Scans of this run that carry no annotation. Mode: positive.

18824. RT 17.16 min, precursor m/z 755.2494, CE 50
ProductMz	587.5112	337.3203	106.0507	98.9322	94.0399
Relative	0.96	1.00	0.92	0.93	0.97

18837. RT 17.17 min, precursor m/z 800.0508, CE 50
ProductMz	413.1053
Relative	1.00

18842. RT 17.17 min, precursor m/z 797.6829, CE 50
ProductMz	772.9311	768.4400	767.4414	750.4362	749.4388	693.3834	654.3596	553.3080	536.2892	467.1884
Relative	0.41	0.50	0.82	0.48	0.51	0.38	1.00	0.66	0.37	0.47

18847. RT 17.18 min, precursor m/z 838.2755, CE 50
ProductMz	797.9802	417.2833	297.2701	236.9290	205.9703	120.0814	110.0718	94.1025
Relative	0.35	0.33	0.29	0.29	0.27	0.48	1.00	0.35

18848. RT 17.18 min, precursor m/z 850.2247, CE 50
ProductMz	767.4397
Relative	1.00

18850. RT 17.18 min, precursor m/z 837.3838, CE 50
ProductMz	386.0319	298.0764	242.2125	233.0902	129.1024	120.0807	110.0714	93.0444
Relative	0.29	0.30	0.26	0.31	0.67	0.42	1.00	0.27

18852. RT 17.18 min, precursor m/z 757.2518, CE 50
ProductMz	724.3794	662.3526	655.3544	654.3608	619.3309	593.3375	592.3231	553.3108	538.2238	467.1872
Relative	0.31	0.37	0.28	1.00	0.27	0.29	0.35	0.52	0.34	0.39

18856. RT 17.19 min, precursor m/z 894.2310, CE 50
ProductMz	814.4067	783.4091	772.4272	767.4407	742.4095	654.3675	636.8537	605.7191
Relative	0.46	0.48	0.64	1.00	0.50	0.80	0.50	0.44

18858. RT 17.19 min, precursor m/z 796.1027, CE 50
ProductMz	4271.5229	3261.8696	2047.1470	1169.2681	796.4325
Relative	1.00	0.93	0.81	0.75	0.80

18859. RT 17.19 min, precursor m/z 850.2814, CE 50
ProductMz	847.2803	767.4385	654.3638	527.2519
Relative	0.97	0.76	1.00	0.70

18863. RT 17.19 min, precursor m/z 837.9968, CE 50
ProductMz	835.1406	782.6730	610.4417	194.8309	123.9724	120.0815	110.0715	97.0711
Relative	0.36	0.33	0.31	0.32	0.32	0.47	1.00	0.31

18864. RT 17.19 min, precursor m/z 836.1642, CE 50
ProductMz	136.0755	129.1022	120.0812	110.0714
Relative	0.41	0.30	0.44	1.00

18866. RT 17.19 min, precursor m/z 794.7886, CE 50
ProductMz	237.8964	143.5768	130.2318	110.0714	98.1885	84.0804
Relative	0.46	0.46	0.47	1.00	0.43	0.50

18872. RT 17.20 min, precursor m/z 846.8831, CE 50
ProductMz	795.4068	767.4471	654.3570
Relative	0.94	1.00	0.92

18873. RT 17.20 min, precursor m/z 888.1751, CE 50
ProductMz	766.3979	502.5622	217.7447	129.1028	120.0809	110.0716
Relative	0.30	0.33	0.28	0.59	0.47	1.00

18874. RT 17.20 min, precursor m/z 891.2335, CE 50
ProductMz	866.5133	820.4855	768.4456	767.4417	749.4425	655.3612	654.3553	553.3110	467.1885	445.2057
Relative	0.46	0.37	0.45	1.00	0.40	0.37	0.93	0.53	0.33	0.32

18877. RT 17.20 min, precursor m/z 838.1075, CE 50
ProductMz	286.4565	166.7578	144.1150	120.0814	111.6938	110.0715	108.7000	89.7813
Relative	0.58	0.60	0.51	0.73	0.58	1.00	0.54	0.53

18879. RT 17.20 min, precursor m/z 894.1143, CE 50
ProductMz	827.9702	820.4825	772.9373	654.3616	631.3425	553.3113	412.2188
Relative	0.61	0.73	0.57	1.00	0.59	0.80	0.49

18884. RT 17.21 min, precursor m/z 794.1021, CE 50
ProductMz	682.7686	483.7347	228.4221	128.8057	122.7029	110.0712	94.4443
Relative	0.84	0.70	1.00	0.63	0.71	0.87	0.66

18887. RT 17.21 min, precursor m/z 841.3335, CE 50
ProductMz	820.4868	772.4180	768.4492	767.4404	656.3667	655.3616	654.3572	637.3358	553.3108	467.1894
Relative	0.32	0.43	0.42	0.90	0.31	0.33	1.00	0.39	0.46	0.34

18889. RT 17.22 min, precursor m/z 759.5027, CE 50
ProductMz	662.3934	654.3619	553.3053
Relative	0.57	1.00	0.65

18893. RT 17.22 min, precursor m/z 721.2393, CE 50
ProductMz	654.3613	435.2166
Relative	1.00	0.74

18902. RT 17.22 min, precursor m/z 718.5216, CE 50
ProductMz	338.1811	240.4477	142.5725	114.9936	106.6248	104.6965	101.3016	94.6671	84.0813
Relative	0.96	1.00	0.90	0.91	0.83	0.90	0.90	0.86	0.87

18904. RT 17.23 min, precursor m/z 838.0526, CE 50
ProductMz	707.4071	235.0442	228.4206	110.0716	88.3904
Relative	0.54	0.51	0.71	1.00	0.55

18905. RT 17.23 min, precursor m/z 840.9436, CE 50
ProductMz	820.4860	773.4307	772.4262	768.4453	767.4437	655.3631	654.3574	637.3300	553.3059	467.1895
Relative	0.32	0.28	0.39	0.42	0.96	0.34	1.00	0.40	0.56	0.44

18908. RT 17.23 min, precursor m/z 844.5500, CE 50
ProductMz	767.4415
Relative	1.00

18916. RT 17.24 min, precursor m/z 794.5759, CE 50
ProductMz	398.0941	200.2061	144.8825	110.0713	86.9910	84.0807
Relative	0.65	0.66	0.61	0.84	0.62	1.00

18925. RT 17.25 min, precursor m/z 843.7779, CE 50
ProductMz	767.4500	654.3615	625.2855	553.3078	504.2925
Relative	1.00	0.72	0.60	0.73	0.58

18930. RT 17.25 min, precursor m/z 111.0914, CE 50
ProductMz	111.0916	70.0651
Relative	1.00	0.19

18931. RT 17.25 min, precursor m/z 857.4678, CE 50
ProductMz	842.1846	759.4033	631.3467
Relative	0.85	1.00	0.86

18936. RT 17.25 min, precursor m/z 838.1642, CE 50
ProductMz	770.1377	228.4207	213.2869	175.3893	152.2388	144.9488	110.0715	91.4292
Relative	0.34	0.45	0.30	0.33	0.27	0.32	1.00	0.29

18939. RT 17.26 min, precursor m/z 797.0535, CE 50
ProductMz	795.4285	768.4455	767.4421	749.4398	655.3648	654.3543	637.3339	553.3107	538.2232	467.1871
Relative	0.28	0.46	1.00	0.37	0.36	0.99	0.38	0.51	0.27	0.31

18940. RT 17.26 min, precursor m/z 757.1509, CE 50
ProductMz	755.1634	721.3962	655.3528	654.3591	636.8388	621.3463	553.3065	527.8018	467.1875	400.1654
Relative	0.44	0.36	0.44	1.00	0.36	0.53	0.58	0.47	0.43	0.39

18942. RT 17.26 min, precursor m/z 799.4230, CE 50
ProductMz	775.4507	767.4449	671.6280	654.3656	497.2134
Relative	0.75	1.00	0.57	0.56	0.55

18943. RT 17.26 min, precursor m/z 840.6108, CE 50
ProductMz	820.4822	772.4207	767.4475	724.3792	706.4113	656.3685	654.3605	637.3398	553.3087	538.2256
Relative	0.54	0.37	1.00	0.34	0.38	0.41	0.69	0.31	0.55	0.36

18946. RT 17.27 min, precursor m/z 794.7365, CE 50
ProductMz	640.0563	375.0122	300.1140	163.0521	110.0714
Relative	0.73	0.94	0.71	0.79	1.00

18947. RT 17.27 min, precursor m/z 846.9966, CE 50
ProductMz	843.8669	654.3586	445.2068
Relative	0.91	1.00	0.82

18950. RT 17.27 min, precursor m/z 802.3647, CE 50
ProductMz	4012.7046	2571.2534	1054.6007
Relative	1.00	0.91	0.79

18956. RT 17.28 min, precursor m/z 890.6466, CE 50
ProductMz	866.4969	813.4228	772.4222	768.4454	767.4435	655.3639	654.3582	637.3349	553.3117	467.1893
Relative	0.44	0.28	0.36	0.46	1.00	0.36	0.88	0.33	0.43	0.31

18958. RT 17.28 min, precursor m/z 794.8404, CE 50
ProductMz	717.2062	293.3485	133.8927	126.8638	110.0711
Relative	0.57	0.54	0.51	0.57	1.00

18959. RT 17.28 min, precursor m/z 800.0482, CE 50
ProductMz	772.4360	768.4443	654.3606
Relative	0.97	1.00	0.88

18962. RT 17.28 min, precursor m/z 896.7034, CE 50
ProductMz	851.9834	845.3964	767.4332	709.6340	654.3602
Relative	0.80	0.81	1.00	0.71	0.82

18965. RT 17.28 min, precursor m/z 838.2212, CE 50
ProductMz	827.0044	690.7985	645.1195	361.9250	175.1629	120.0802	110.0713	103.8646
Relative	0.60	0.63	0.47	0.52	0.55	0.61	1.00	0.52

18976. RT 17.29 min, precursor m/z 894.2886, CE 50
ProductMz	767.4426	654.3528	428.2606
Relative	0.84	1.00	0.42

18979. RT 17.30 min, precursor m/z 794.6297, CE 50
ProductMz	703.5624	328.0767	261.1146	233.8123	170.9913	110.0712
Relative	0.48	0.48	0.48	0.53	0.45	1.00

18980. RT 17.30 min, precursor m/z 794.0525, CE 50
ProductMz	563.0264	460.3623	146.3726
Relative	0.76	0.81	1.00

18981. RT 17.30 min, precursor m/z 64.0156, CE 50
ProductMz	56.7351	52.5569
Relative	1.00	0.98

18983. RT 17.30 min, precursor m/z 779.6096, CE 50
ProductMz	725.9312
Relative	1.00

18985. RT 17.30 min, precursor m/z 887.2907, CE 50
ProductMz	2049.6582	1446.4066	1068.4713
Relative	0.96	0.90	1.00

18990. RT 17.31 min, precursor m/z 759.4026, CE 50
ProductMz	757.3126	654.3615	622.7062	556.8116	512.1981
Relative	0.85	1.00	0.61	0.65	0.61

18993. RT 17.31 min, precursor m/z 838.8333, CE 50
ProductMz	292.8499	270.1721	129.1029	120.0812	110.0714
Relative	0.28	0.25	0.74	0.53	1.00

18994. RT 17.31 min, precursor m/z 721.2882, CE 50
ProductMz	509.8813
Relative	1.00

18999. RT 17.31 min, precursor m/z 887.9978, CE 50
ProductMz	704.1376	366.3509	129.1018	127.1187	120.0811	110.0717
Relative	0.28	0.28	0.41	0.25	0.54	1.00

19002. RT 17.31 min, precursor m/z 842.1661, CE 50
ProductMz	768.4490	767.4370	671.3683	655.3654	654.3574	629.3334	553.3120	467.1871	445.2121	400.1640
Relative	0.50	0.71	0.34	0.43	1.00	0.35	0.53	0.41	0.38	0.49

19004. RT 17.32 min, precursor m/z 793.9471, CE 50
ProductMz	564.4737
Relative	1.00

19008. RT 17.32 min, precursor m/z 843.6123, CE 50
ProductMz	767.4442	654.3594	594.3051	553.3051
Relative	0.58	1.00	0.41	0.59

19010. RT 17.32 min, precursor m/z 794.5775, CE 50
ProductMz	539.4993	526.4125	495.3436	154.0642
Relative	0.88	0.80	0.93	1.00

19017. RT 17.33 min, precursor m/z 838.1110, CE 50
ProductMz	307.0019	270.9822	193.9749	120.0809	110.0714
Relative	0.54	0.56	0.62	0.57	1.00

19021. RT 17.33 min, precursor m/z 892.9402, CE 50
ProductMz	767.4481	654.3605	589.3644
Relative	0.58	1.00	0.39

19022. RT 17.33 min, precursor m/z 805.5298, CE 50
ProductMz	802.0032	767.4468
Relative	0.99	1.00

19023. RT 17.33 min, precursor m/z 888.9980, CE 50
ProductMz	480.3421	129.1023	120.0805	110.0711
Relative	0.12	0.32	0.26	1.00

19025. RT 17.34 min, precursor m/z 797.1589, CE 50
ProductMz	795.4104	772.9304	768.4414	767.4404	656.3740	655.3616	654.3580	553.3047	524.2538	467.1898
Relative	0.27	0.31	0.42	0.84	0.33	0.30	1.00	0.59	0.25	0.43

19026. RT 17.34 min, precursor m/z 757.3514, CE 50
ProductMz	720.3163	709.3633	654.3647	637.3369	603.5942	566.0538	554.2899	553.3080
Relative	0.48	0.41	1.00	0.50	0.44	0.39	0.37	0.74

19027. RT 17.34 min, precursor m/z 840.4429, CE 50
ProductMz	772.9325	768.4450	767.4399	693.3896	655.3630	654.3588	636.8447	553.3079	467.1878
Relative	0.37	0.56	0.91	0.55	0.50	1.00	0.37	0.86	0.49

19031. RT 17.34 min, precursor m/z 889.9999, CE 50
ProductMz	866.5111	820.4806	772.4304	767.4507	749.4400	693.3720	654.3605	637.3262	553.3103	412.2205
Relative	0.83	0.47	0.64	0.93	0.35	0.48	1.00	0.36	0.37	0.35

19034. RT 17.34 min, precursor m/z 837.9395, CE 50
ProductMz	173.1294	120.0813	110.0713	106.8618
Relative	0.51	0.73	1.00	0.49

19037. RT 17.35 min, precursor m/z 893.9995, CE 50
ProductMz	832.7057	749.4279	654.3593	621.3347
Relative	0.71	1.00	0.89	0.93

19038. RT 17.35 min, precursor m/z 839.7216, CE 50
ProductMz	401.9746	129.1022	120.0811	110.0713
Relative	0.16	0.37	0.43	1.00

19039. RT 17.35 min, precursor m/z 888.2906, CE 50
ProductMz	705.9536	694.1650	316.3321	250.9473	129.1027	120.0813	110.0714
Relative	0.20	0.19	0.16	0.19	0.37	0.30	1.00

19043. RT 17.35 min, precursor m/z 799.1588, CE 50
ProductMz	772.9345	767.4415	728.8961	684.3883	429.7221
Relative	0.52	1.00	0.46	0.58	0.45

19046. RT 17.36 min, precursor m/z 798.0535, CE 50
ProductMz	783.7399	686.3703
Relative	1.00	0.68

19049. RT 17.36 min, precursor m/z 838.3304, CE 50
ProductMz	428.5109	390.1857	129.1025	110.0715
Relative	0.44	0.40	0.70	1.00

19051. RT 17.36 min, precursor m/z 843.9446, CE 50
ProductMz	799.1193	767.4384	654.3578	612.3752	557.2307
Relative	0.56	1.00	0.86	0.42	0.48

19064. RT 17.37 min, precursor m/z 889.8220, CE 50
ProductMz	772.9329	767.4470	693.3855	672.3519	654.3577	585.1948	553.3030	467.1877	466.2653
Relative	0.57	1.00	0.80	0.56	0.80	0.44	0.50	0.44	0.47

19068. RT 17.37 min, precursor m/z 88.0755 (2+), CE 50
ProductMz	88.0756	79.4078	71.3355	70.0652	69.6019	66.8180	43.0179
Relative	1.00	0.09	0.08	0.48	0.08	0.08	0.27

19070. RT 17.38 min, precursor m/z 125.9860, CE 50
ProductMz	108.0444	79.9815	60.2059	52.9811	48.5671
Relative	1.00	0.58	0.60	0.53	0.58

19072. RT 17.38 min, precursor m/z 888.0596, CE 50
ProductMz	187.1499	129.1018	120.0809	110.0716
Relative	0.37	0.56	0.50	1.00

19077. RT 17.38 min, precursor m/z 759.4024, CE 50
ProductMz	1684.9543	1467.9130	832.0943
Relative	1.00	0.97	0.87

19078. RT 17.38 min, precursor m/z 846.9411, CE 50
ProductMz	767.4373	410.9512
Relative	1.00	0.66

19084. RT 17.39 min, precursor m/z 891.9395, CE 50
ProductMz	767.4453	654.3602
Relative	0.51	1.00

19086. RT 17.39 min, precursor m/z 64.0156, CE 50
ProductMz	50.6691	41.3059
Relative	1.00	0.85

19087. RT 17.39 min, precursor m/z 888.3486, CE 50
ProductMz	166.7330	129.1023	110.0711	104.1397	94.7461	94.7381
Relative	0.20	0.34	1.00	0.21	0.22	0.18

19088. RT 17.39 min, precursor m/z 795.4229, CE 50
ProductMz	762.2272	287.8302	110.0715	84.0807
Relative	0.69	0.56	1.00	0.58

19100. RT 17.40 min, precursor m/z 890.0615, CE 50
ProductMz	820.4932	783.3990	767.4470	693.3843	656.3680	655.3637	654.3601	554.2994	553.3089	467.1900
Relative	0.41	0.31	1.00	0.32	0.32	0.54	0.79	0.30	0.45	0.50

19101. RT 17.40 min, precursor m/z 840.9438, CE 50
ProductMz	820.4926	768.4434	767.4385	656.3686	654.3577	637.3328	553.3030	524.2482	467.1887	466.2782
Relative	0.36	0.57	1.00	0.33	0.88	0.28	0.41	0.31	0.38	0.31

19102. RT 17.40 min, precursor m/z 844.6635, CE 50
ProductMz	767.4421	654.3574
Relative	0.62	1.00

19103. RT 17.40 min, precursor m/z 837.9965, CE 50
ProductMz	664.1062	595.4355	480.0034	379.2315	337.1708	275.8297	259.7103	110.0709
Relative	0.62	0.62	0.57	0.49	0.49	0.53	0.59	1.00

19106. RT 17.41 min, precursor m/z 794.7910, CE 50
ProductMz	712.4083	256.3631	228.4300	130.4529	98.4953	84.0812	83.5218
Relative	0.64	0.62	1.00	0.61	0.55	0.53	0.68

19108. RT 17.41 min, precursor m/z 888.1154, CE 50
ProductMz	331.7558	136.0755	110.0712
Relative	0.39	0.41	1.00

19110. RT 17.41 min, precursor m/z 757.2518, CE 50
ProductMz	749.4421	654.3542	553.3096	411.1932
Relative	0.54	1.00	0.45	0.37

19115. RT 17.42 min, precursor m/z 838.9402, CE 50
ProductMz	213.0658	129.1025	120.0808	110.0712
Relative	0.25	0.44	0.40	1.00

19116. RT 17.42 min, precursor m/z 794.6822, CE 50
ProductMz	521.0884	370.9365	141.3573	110.0718
Relative	0.81	0.93	0.81	1.00

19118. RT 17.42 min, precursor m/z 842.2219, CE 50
ProductMz	767.4546	654.3576	642.1396	636.8459	530.3071
Relative	0.91	0.81	0.71	1.00	0.69

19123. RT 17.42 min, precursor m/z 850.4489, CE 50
ProductMz	671.0377	664.0076	657.1573	640.7307	612.8448	587.4242	571.1417	543.5988	512.9316	474.6815
Relative	1.00	0.91	0.76	0.82	0.74	0.80	0.73	0.85	0.84	0.72

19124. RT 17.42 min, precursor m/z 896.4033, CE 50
ProductMz	3469.4998	1054.5647	961.6233
Relative	0.70	1.00	0.64

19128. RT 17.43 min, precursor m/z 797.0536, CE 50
ProductMz	794.1538	772.4224	768.4437	767.4344	693.3817	654.3530	553.3058	538.2277	524.2491	467.1880
Relative	0.27	0.33	0.43	0.96	0.27	1.00	0.41	0.27	0.31	0.35

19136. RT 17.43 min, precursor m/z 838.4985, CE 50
ProductMz	665.5790	645.1605	228.4140	110.0716
Relative	0.50	0.43	0.59	1.00

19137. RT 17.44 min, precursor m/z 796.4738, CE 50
ProductMz	793.1376	770.6758	767.4501	680.8381	654.3650
Relative	0.82	0.51	1.00	0.45	0.82

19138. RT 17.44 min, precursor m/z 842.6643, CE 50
ProductMz	772.9133	767.4380	553.3062	503.7860
Relative	1.00	0.94	0.94	0.91

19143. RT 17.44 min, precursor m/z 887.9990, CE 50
ProductMz	340.6683	137.9237	120.0808	110.0714
Relative	0.56	0.48	0.95	1.00

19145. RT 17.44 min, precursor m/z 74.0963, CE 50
ProductMz	74.0964	46.0651
Relative	1.00	0.10

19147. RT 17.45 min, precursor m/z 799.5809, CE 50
ProductMz	654.7906	607.3535
Relative	1.00	0.98

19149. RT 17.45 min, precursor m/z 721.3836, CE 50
ProductMz	3545.0129	2993.9402
Relative	1.00	0.86

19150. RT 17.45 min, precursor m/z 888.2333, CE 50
ProductMz	1596.4004	1471.7391
Relative	0.88	1.00

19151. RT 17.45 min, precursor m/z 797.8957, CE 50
ProductMz	400.7965
Relative	1.00

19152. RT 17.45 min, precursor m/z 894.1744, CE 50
ProductMz	894.1877	890.6517	767.4445	766.2764	553.9222	467.4857
Relative	1.00	0.98	0.92	0.73	0.80	0.68

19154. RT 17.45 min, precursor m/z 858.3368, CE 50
ProductMz	129.1025	120.0813	110.0711	91.0551
Relative	0.29	0.16	1.00	0.11

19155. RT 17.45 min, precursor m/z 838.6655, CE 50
ProductMz	502.3333	423.5147	371.1245	253.7489	168.9499	148.9097	110.0714
Relative	0.46	0.44	0.47	0.42	0.53	0.44	1.00

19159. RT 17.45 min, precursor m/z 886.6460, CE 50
ProductMz	150.8145	129.1018	120.0806	110.0714
Relative	0.27	0.36	0.36	1.00

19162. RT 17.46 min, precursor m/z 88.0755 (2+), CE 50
ProductMz	174.9858	152.6550	139.3288	101.8833	88.0756	71.0494	70.0652	43.0179
Relative	0.05	0.05	0.06	0.06	1.00	0.09	0.49	0.18

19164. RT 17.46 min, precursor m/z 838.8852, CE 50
ProductMz	636.8229	536.7918	499.7220	284.7549	240.9663	151.9982	129.1019	110.0715	103.8900
Relative	0.37	0.41	0.41	0.41	0.42	0.45	0.44	1.00	0.39

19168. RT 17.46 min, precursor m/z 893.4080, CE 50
ProductMz	873.3031	433.5215
Relative	1.00	0.97

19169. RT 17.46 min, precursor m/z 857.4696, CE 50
ProductMz	762.0106
Relative	1.00

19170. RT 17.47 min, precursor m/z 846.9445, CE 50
ProductMz	808.4196
Relative	1.00

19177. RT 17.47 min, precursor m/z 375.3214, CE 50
ProductMz	186.9463	166.8790	129.9479	66.9478
Relative	0.72	1.00	0.77	0.75

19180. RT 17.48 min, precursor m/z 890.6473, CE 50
ProductMz	866.5156	820.4644	772.4197	768.4474	767.4395	749.4389	654.3608	553.3076	538.2263	528.2469
Relative	0.46	0.31	0.36	0.56	1.00	0.38	0.88	0.44	0.33	0.35

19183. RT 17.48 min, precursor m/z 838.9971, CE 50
ProductMz	738.4158	523.8860	517.0450	330.1916	152.9924	110.0713
Relative	0.44	0.42	0.41	0.41	0.40	1.00

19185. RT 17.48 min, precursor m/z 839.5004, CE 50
ProductMz	766.1729	644.3512	129.9324	110.0715
Relative	0.43	0.39	0.36	1.00

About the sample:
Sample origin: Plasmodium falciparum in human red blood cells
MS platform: Thermo Orbitrap Exploris 240
Sample: time: 8 h; treatment: vehicle (DMSO); health: infected; strain: PfD7-GFP; material: red blood cells; chromatography: HILIC; Atlantis Premier BEH Z-HILIC (100 x 2.1mm, 1.7um)
Project: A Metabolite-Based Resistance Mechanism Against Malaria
